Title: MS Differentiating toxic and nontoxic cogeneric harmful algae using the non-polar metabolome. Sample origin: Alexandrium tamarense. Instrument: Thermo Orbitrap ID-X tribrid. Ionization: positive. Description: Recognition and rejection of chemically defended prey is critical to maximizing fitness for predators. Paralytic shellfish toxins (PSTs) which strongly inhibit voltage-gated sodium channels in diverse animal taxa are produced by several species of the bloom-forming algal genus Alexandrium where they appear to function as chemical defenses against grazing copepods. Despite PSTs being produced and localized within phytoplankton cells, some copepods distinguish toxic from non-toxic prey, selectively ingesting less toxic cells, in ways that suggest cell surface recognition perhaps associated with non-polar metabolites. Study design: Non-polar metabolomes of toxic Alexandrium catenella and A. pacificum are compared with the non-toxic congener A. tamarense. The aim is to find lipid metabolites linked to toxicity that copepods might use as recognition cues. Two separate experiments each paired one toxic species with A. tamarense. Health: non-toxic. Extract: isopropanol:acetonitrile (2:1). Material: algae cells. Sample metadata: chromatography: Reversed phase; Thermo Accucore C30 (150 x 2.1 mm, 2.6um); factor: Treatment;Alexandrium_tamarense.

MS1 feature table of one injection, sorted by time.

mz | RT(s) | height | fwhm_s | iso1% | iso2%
361.331 | 156 | 5.4e5 | 2 | 37 | -
1880.027 | 156 | 5.2e5 | 3 | 112 | 78
790.574 | 156 | 4.6e5 | 8 | - | -
311.237 | 156 | 4.2e5 | 4 | - | -
766.526 | 156 | 2.6e6 | 3 | 45 | 15
378.358 | 156 | 1.2e6 | 3 | 31 | -
578.406 | 156 | 5.0e5 | 3 | 38 | -
546.437 | 156 | 4.9e5 | 3 | 24 | -
828.584 | 156 | 4.7e5 | 5 | - | -
850.529 | 156 | 4.2e5 | 3 | 60 | -
564.447 | 156 | 3.5e5 | 3 | - | -
850.566 | 156 | 3.2e5 | 3 | - | -
725.521 | 156 | 3.1e5 | 3 | 74 | -
656.531 | 156 | 2.8e5 | 4 | - | -
443.475 | 156 | 2.8e5 | 2 | - | -
806.557 | 157 | 2.5e6 | 3 | 54 | 10
828.547 | 157 | 9.5e5 | 3 | 66 | 15
678.494 | 157 | 9.1e5 | 3 | 38 | -
826.604 | 157 | 8.6e5 | 4 | 52 | 20
749.797 | 157 | 7.2e5 | 3 | 46 | -
912.620 | 157 | 6.1e5 | 5 | - | -
706.526 | 157 | 3.7e5 | 5 | - | -
496.342 | 157 | 3.3e5 | 3 | - | -
293.248 | 157 | 3.2e5 | 3 | - | -
436.342 | 158 | 1.8e6 | 4 | 29 | -
643.436 | 158 | 1.2e6 | 3 | 32 | -
478.389 | 158 | 1.1e6 | 3 | 32 | -
683.450 | 158 | 6.5e5 | 3 | - | -
414.442 | 158 | 6.5e5 | 3 | - | -
492.405 | 158 | 6.1e5 | 4 | 36 | -
386.411 | 158 | 4.9e5 | 2 | - | -
769.507 | 158 | 4.3e5 | 2 | 36 | -
767.509 | 158 | 3.7e5 | 3 | - | -
415.342 | 158 | 3.7e5 | 4 | - | -
383.313 | 158 | 3.5e5 | 3 | - | -
726.672 | 158 | 3.3e5 | 3 | - | -
654.515 | 158 | 3.1e5 | 3 | - | -
612.505 | 158 | 3.0e5 | 2 | - | -
748.573 | 158 | 2.9e5 | 3 | - | -
726.494 | 158 | 2.8e5 | 4 | - | -
